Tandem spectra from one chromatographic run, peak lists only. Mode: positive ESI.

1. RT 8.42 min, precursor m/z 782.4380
782.4375, 5
237.0789, 7
227.0221, 5
226.0430, 6
225.0427, 31
191.0733, 4
147.1015, 25
147.0471, 9
133.0859, 5
104.0790, 5
103.0757, 100
91.0579, 5
89.0602, 9

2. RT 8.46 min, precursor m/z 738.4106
738.4110, 5
237.0788, 7
226.0436, 5
225.0427, 26
191.0734, 4
147.1015, 23
147.0472, 10
133.0859, 5
104.0790, 5
103.0757, 100
95.0163, 4
91.0579, 5
89.0602, 8

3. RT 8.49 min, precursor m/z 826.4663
826.4640, 4
355.0697, 4
227.0214, 5
226.0427, 5
225.0427, 29
147.1015, 26
147.0471, 10
133.0859, 7
104.0790, 5
103.0757, 100
95.0163, 4
91.0579, 10
89.0602, 12
87.0445, 5

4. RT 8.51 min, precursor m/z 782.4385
782.4373, 5
237.0789, 6
227.0217, 4
226.0430, 5
225.0427, 29
191.0733, 5
147.1015, 25
147.0471, 11
133.0859, 5
115.0755, 4
104.0790, 4
103.0757, 100
91.0579, 5
89.0602, 9

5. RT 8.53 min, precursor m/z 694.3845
694.3856, 4
255.0894, 4
237.0787, 10
226.0430, 5
225.0425, 25
207.0864, 4
191.0731, 4
147.1014, 26
147.0470, 10
104.0789, 5
103.0756, 100
91.0578, 5
89.0601, 6

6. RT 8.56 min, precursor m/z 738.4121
738.4108, 6
255.0893, 4
237.0788, 8
226.0430, 5
225.0426, 27
191.0732, 5
147.1014, 24
147.0471, 12
104.0790, 5
103.0757, 100
91.0578, 5
89.0601, 6

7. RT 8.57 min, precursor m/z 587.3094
359.0283, 4
309.2784, 5
255.0895, 5
249.0790, 7
238.0841, 6
237.0832, 25
225.0427, 10
195.0502, 5
191.0731, 4
147.1014, 19
147.0471, 12
104.0790, 6
103.0757, 100
95.0163, 8
91.0579, 5
89.0602, 8

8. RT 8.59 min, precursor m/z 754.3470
374.0802, 6
373.0801, 15
357.0678, 13
356.0700, 37
355.0695, 100
309.2783, 9
303.0198, 8
286.0095, 12
285.0093, 47
268.9778, 9
147.1014, 14
133.0858, 6
103.0757, 54
91.0578, 45
89.0602, 9

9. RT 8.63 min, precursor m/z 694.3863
694.3854, 5
255.0896, 5
237.0789, 12
227.0218, 4
226.0429, 5
225.0427, 26
207.0865, 4
191.0730, 4
147.1015, 25
147.0471, 11
104.0790, 5
103.0757, 100
91.0578, 5
89.0602, 6

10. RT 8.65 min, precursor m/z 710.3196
374.0807, 6
373.0801, 15
357.0678, 14
356.0702, 38
355.0696, 100
310.2817, 9
309.2784, 40
303.0200, 8
286.0096, 11
285.0094, 45
268.9778, 8
147.1015, 15
133.0859, 5
103.0757, 56
91.0579, 44
89.0602, 10

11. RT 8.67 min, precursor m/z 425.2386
225.0426, 4
207.0867, 12
181.0709, 23
167.0553, 8
163.0626, 7
147.1015, 12
104.0790, 6
103.0757, 100

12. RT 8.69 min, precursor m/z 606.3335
281.1052, 6
255.0894, 7
237.0789, 15
225.0426, 16
207.0865, 9
181.0709, 6
147.1015, 31
123.0806, 4
104.0789, 5
103.0757, 100
91.0579, 5

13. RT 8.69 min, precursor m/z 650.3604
281.1051, 5
255.0895, 5
251.1125, 4
237.0789, 13
225.0426, 20
207.0866, 7
147.1014, 26
104.0790, 5
103.0757, 100
91.0578, 5
89.0602, 5

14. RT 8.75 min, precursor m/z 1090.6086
299.0614, 15
237.0788, 5
225.0428, 4
207.0866, 4
181.0712, 5
147.1015, 27
147.0491, 5
104.0790, 5
103.0757, 100
89.0602, 5

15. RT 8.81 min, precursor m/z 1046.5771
299.0614, 14
225.0426, 4
181.0710, 5
147.1015, 24
147.0472, 4
104.0790, 4
103.0757, 100
89.0601, 5

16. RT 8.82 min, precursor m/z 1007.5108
1007.5062, 100
299.0615, 4
225.0424, 4
147.1014, 16
147.0470, 6
133.0861, 6
104.0789, 5
103.0757, 87
95.0164, 5
91.0579, 4
89.0602, 9
87.0445, 4

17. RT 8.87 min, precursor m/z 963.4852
963.4794, 100
299.0617, 3
225.0429, 4
147.1014, 18
147.0470, 6
133.0859, 5
104.0789, 4
103.0757, 80
95.0163, 6
89.0602, 8

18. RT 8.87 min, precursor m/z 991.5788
991.5854, 100
814.4495, 5
813.4488, 9
640.4123, 4
639.4070, 9
621.3948, 4
348.1806, 7
225.0422, 5
147.1014, 21
147.0470, 6
133.0860, 5
104.0790, 5
103.0757, 97
95.0163, 5
89.0602, 11

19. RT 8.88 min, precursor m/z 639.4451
639.4442, 15
360.2071, 19
359.2037, 100
103.0757, 15

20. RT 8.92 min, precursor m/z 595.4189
595.4183, 15
316.1809, 16
315.1775, 100
103.0757, 8

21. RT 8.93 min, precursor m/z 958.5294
299.0613, 14
237.0789, 4
181.0710, 4
147.1014, 22
147.0471, 5
104.0802, 5
103.0757, 100
89.0601, 6

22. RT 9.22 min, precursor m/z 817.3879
817.3878, 100
536.3120, 2
535.3087, 9
299.0615, 2
225.0427, 2
147.1015, 10
147.0471, 5
133.0859, 4
104.0790, 3
103.0757, 47
95.0163, 4
89.0602, 6
87.0445, 2

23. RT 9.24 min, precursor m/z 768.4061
299.0613, 12
237.0789, 5
225.0426, 5
167.0553, 11
147.1014, 28
147.0471, 8
104.0789, 5
103.0757, 100
89.0602, 5

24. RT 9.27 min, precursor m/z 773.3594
773.3602, 100
492.2863, 3
491.2821, 10
299.0608, 2
225.0422, 2
147.1014, 10
147.0470, 6
145.0678, 2
133.0858, 3
104.0789, 3
103.0757, 44
95.0163, 4
91.0578, 2
89.0602, 6
87.0445, 2

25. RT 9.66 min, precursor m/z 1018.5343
299.0613, 9
239.0947, 15
225.0427, 5
167.0555, 7
147.1014, 27
147.0472, 8
133.0876, 5
117.0911, 4
103.0757, 100
95.0163, 5
91.0579, 5
89.0602, 10
87.0445, 5

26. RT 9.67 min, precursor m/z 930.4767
299.0613, 10
239.0948, 17
225.0426, 4
191.0733, 4
167.0554, 7
147.1015, 24
147.0471, 9
133.0876, 5
104.0802, 4
103.0757, 100
91.0578, 6
89.0602, 9

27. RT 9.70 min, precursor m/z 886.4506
299.0613, 11
239.0947, 15
237.0789, 4
225.0426, 5
191.0732, 4
167.0552, 7
147.1014, 22
147.0471, 10
104.0802, 5
103.0757, 100
95.0163, 5
91.0579, 5
89.0602, 6

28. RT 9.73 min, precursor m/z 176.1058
176.1058, 59
161.0820, 8
153.0895, 7
137.0821, 4
136.0857, 11
136.0741, 6
135.0792, 100
134.0713, 57
122.0715, 6
120.0558, 6
110.0716, 4
108.0685, 10
95.0609, 21
94.0530, 18
93.0452, 9
83.0609, 5
82.0531, 31

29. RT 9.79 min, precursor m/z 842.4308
309.2785, 5
299.0616, 7
239.0948, 10
225.0429, 5
167.0552, 5
147.1035, 25
147.0472, 8
104.0791, 4
103.0757, 100
95.0174, 6
91.0579, 5
89.0611, 8

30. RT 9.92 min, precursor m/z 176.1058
176.1057, 73
161.0820, 10
153.0896, 8
136.0858, 11
135.0792, 100
134.0713, 50
122.0715, 6
120.0559, 7
108.0685, 11
95.0609, 24
94.0530, 15
93.0452, 8
83.0610, 4
82.0531, 40

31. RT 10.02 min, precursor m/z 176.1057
176.1056, 71
161.0819, 10
153.0895, 7
136.0856, 10
135.0791, 100
134.0712, 52
122.0714, 4
120.0557, 7
108.0684, 10
95.0608, 23
94.0530, 17
93.0452, 8
82.0531, 38

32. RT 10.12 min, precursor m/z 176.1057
176.1056, 66
161.0820, 8
153.0895, 7
136.0857, 9
135.0791, 100
134.0713, 47
122.0714, 5
120.0558, 6
108.0684, 8
95.0608, 20
94.0530, 14
93.0452, 7
82.0531, 31

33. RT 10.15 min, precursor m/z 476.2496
434.2094, 24
434.1617, 4
433.2064, 84
389.1863, 12
217.1069, 19
201.2437, 20
200.2372, 99
173.0834, 18
155.0702, 100
111.0456, 12
83.0503, 5

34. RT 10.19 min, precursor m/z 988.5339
299.0619, 6
225.0426, 6
147.1014, 20
147.0470, 7
133.0857, 6
104.0790, 6
103.0757, 100
95.0163, 6
91.0579, 5
89.0602, 11
87.0446, 5

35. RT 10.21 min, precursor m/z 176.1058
176.1057, 66
161.0820, 10
153.0896, 7
137.0820, 4
136.0857, 11
136.0740, 5
135.0791, 100
134.0713, 56
122.0714, 5
120.0558, 8
108.0685, 10
95.0608, 24
94.0530, 19
93.0452, 9
83.0609, 5
82.0531, 39

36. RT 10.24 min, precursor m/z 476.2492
434.2096, 19
433.2070, 78
389.1872, 9
217.1077, 16
201.2412, 20
200.2372, 84
173.0834, 20
156.0749, 6
155.0723, 100
129.0558, 7
111.0455, 12

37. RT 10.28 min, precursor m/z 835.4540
299.0610, 5
225.0464, 5
147.1015, 18
147.0473, 7
133.0862, 6
104.0791, 5
103.0757, 100
95.0164, 8
91.0579, 6
89.0603, 11
87.0447, 4

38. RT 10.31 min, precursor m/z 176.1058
176.1057, 63
161.0820, 9
153.0895, 7
137.0820, 5
136.0858, 12
136.0740, 5
135.0791, 100
134.0713, 54
122.0715, 6
120.0558, 7
110.0717, 4
108.0685, 9
95.0608, 22
94.0530, 17
93.0452, 8
82.0531, 34

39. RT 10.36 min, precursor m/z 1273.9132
1273.9088, 100
992.6615, 3
225.0436, 3
147.1015, 16
147.0474, 3
103.0758, 66
89.0603, 5

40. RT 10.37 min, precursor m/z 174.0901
174.0901, 100
161.0821, 7
153.0897, 7
148.0869, 8
147.0792, 8
135.0791, 100
134.0714, 61
133.0636, 38
132.0557, 9
128.1435, 20
120.0558, 8
111.0556, 8
108.0685, 9
95.0609, 16
94.0530, 16
93.0454, 13
92.0374, 46
82.0531, 31

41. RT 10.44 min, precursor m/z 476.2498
434.2097, 20
433.2061, 71
389.1881, 15
217.1066, 18
201.2408, 17
200.2371, 70
173.0834, 22
156.0752, 4
155.0702, 100
129.0553, 4
111.0455, 12
83.0504, 7

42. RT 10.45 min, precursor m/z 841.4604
299.0618, 5
225.0465, 7
147.1015, 21
147.0491, 7
133.0877, 6
104.0803, 5
103.0757, 100
95.0173, 8
91.0579, 5
89.0602, 11

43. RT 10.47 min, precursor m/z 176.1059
176.1057, 57
161.0820, 8
153.0895, 7
149.0820, 4
137.0821, 5
136.0858, 13
136.0741, 6
135.0791, 100
134.0713, 56
122.0715, 5
120.0558, 7
110.0715, 4
109.0767, 4
108.0685, 9
95.0609, 20
94.0530, 18
93.0452, 8
82.0531, 30

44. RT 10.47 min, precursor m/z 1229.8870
1229.8835, 100
147.1015, 16
104.0793, 3
103.0757, 59
89.0607, 5

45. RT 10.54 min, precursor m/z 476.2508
434.2092, 18
433.2068, 79
389.1887, 10
217.1072, 20
201.2439, 15
200.2372, 93
173.0835, 24
156.0756, 9
155.0703, 100
111.0454, 9

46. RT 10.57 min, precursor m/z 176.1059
176.1057, 59
161.0820, 8
153.0896, 8
149.0822, 4
137.0821, 5
136.0857, 11
136.0741, 5
135.0791, 100
134.0713, 52
122.0714, 5
120.0557, 6
110.0716, 5
108.0685, 9
95.0608, 22
94.0530, 16
93.0452, 8
82.0531, 31

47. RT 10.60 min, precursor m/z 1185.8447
1185.8568, 100
903.5995, 2
147.1014, 11
133.0865, 2
104.0797, 4
103.0757, 53
89.0604, 7

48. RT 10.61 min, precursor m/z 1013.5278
299.0616, 4
225.0464, 6
147.1015, 19
147.0471, 6
133.0862, 6
103.0758, 100
95.0163, 7
91.0588, 4
89.0602, 11

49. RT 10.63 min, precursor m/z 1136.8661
310.2819, 21
309.2784, 100
103.0757, 17

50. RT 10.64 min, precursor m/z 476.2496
434.2090, 21
433.2069, 75
389.1791, 12
217.1070, 17
201.2407, 13
200.2372, 68
173.0832, 21
156.0749, 5
155.0702, 100
111.0456, 8

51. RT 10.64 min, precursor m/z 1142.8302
1142.8344, 100
225.0459, 4
147.1036, 15
147.0487, 4
133.0874, 5
103.0757, 80
95.0173, 4
89.0612, 7

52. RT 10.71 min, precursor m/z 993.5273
225.0430, 5
147.1016, 19
147.0468, 6
133.0859, 7
104.0801, 4
103.0757, 100
95.0164, 8
89.0602, 10
87.0455, 4

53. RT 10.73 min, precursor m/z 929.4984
225.0428, 6
147.1015, 19
147.0473, 7
133.0877, 5
104.0803, 4
103.0757, 100
95.0164, 7
91.0588, 5
89.0603, 11
87.0454, 5

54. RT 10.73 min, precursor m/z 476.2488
434.2104, 23
433.2069, 80
389.1805, 14
217.1069, 16
201.2409, 24
200.2372, 100
173.0808, 21
156.0760, 8
155.0702, 82
111.0444, 12

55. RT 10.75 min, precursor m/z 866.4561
299.0608, 6
225.0431, 8
147.1015, 19
147.0491, 9
133.0862, 5
104.0803, 4
103.0757, 100
95.0174, 8
91.0588, 5
89.0602, 11
87.0454, 5

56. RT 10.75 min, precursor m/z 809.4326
309.2833, 6
225.0463, 6
147.1016, 18
145.0698, 4
133.0877, 6
104.0803, 5
103.0757, 100
95.0164, 7
91.0589, 5
89.0602, 11

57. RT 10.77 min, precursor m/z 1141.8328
1141.8304, 100
859.5884, 5
329.2468, 2
147.1015, 9
147.0483, 2
133.0869, 3
104.0798, 3
103.0757, 60
95.0171, 5
89.0606, 4

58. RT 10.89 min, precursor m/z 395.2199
367.1999, 40
351.1910, 29
349.1881, 88
334.8185, 25
333.1727, 27
332.1814, 27
331.1775, 100
313.1674, 24
203.0244, 27
191.0238, 24
189.0056, 84
177.0081, 47
174.9900, 77
173.0107, 60
158.9972, 26
131.0004, 25
116.9849, 22
116.9723, 45

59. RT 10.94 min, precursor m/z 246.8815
242.8763, 9
241.8745, 8
240.8742, 22
237.8972, 15
236.8963, 13
235.8951, 36
232.8877, 10
230.8899, 24
226.8948, 9
212.8793, 18
182.0410, 8
155.9768, 8
135.9701, 8
124.0871, 100
120.9650, 8
118.9676, 31
117.9598, 17
116.9722, 9

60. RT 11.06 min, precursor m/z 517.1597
517.1589, 100
361.1226, 24
291.0774, 6
273.0689, 29
255.0572, 5
251.0801, 52
248.9037, 5
232.9315, 6
185.1313, 4
181.0405, 5
163.0299, 17
103.0765, 7
101.9119, 4
84.9610, 8

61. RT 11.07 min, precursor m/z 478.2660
433.2069, 86
390.8772, 6
389.1878, 12
321.9995, 6
319.9571, 6
310.0655, 5
307.1102, 6
250.9434, 9
232.9310, 5
217.1097, 21
173.0825, 21
156.0751, 7
155.0724, 100
111.0451, 10
84.9611, 9

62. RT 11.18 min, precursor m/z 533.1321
533.1310, 100
505.1465, 12
378.0989, 18
377.0891, 97
336.8080, 6
333.0660, 4
315.0521, 28
290.0435, 5
289.0360, 56
272.0335, 12
271.0258, 57
267.0531, 29
245.0511, 14
245.0145, 14
179.0004, 46
160.9906, 5
155.0721, 17
102.0927, 5

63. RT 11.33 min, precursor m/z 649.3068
217.1073, 25
173.0835, 21
156.0751, 6
155.0724, 100
111.0454, 15

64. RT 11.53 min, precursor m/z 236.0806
236.0805, 13
231.9330, 16
219.9332, 10
214.9264, 7
213.9225, 100
203.9383, 23
201.9225, 27
185.9277, 6
183.9148, 20
169.9328, 22
163.0299, 5
155.0702, 11

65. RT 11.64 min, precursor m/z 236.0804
236.0843, 13
231.9329, 18
219.9329, 11
214.9262, 8
213.9224, 100
203.9382, 25
201.9225, 27
185.9275, 6
183.9121, 20
169.9327, 23
163.0278, 6
155.0701, 12

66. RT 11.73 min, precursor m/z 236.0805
236.0843, 16
231.9332, 19
219.9331, 11
214.9261, 8
214.0890, 5
213.9225, 100
203.9384, 22
201.9225, 23
185.9277, 6
183.9120, 20
169.9328, 21
163.0301, 6
155.0703, 14

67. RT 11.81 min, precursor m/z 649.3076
649.3120, 8
605.2917, 7
564.3674, 6
218.1143, 8
217.1071, 41
173.0834, 32
170.1822, 6
155.0702, 100
127.0767, 8
111.0449, 9
75.9175, 5

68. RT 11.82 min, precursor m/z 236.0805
236.0805, 24
231.9332, 17
219.9329, 11
214.9224, 8
214.0858, 6
213.9226, 100
203.9384, 22
201.9225, 24
185.9276, 6
183.9120, 20
169.9328, 21
163.0275, 8
155.0703, 18

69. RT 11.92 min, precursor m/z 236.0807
236.0803, 17
231.9330, 16
219.9332, 11
214.9266, 7
214.0853, 6
213.9226, 100
203.9382, 21
201.9227, 20
185.9280, 6
183.9120, 19
169.9328, 20
163.0281, 6
155.0725, 15

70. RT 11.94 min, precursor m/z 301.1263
301.1254, 100
278.8755, 5
268.8513, 5
256.8548, 5
254.8528, 16
251.8854, 23
250.8436, 3
224.9018, 18
213.9084, 4
206.8893, 8
195.8965, 4
155.0722, 7
128.8455, 4
91.9275, 4
84.9608, 4
84.0071, 3

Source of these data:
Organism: Homo sapiens
Acquired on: Q Exactive
Preparation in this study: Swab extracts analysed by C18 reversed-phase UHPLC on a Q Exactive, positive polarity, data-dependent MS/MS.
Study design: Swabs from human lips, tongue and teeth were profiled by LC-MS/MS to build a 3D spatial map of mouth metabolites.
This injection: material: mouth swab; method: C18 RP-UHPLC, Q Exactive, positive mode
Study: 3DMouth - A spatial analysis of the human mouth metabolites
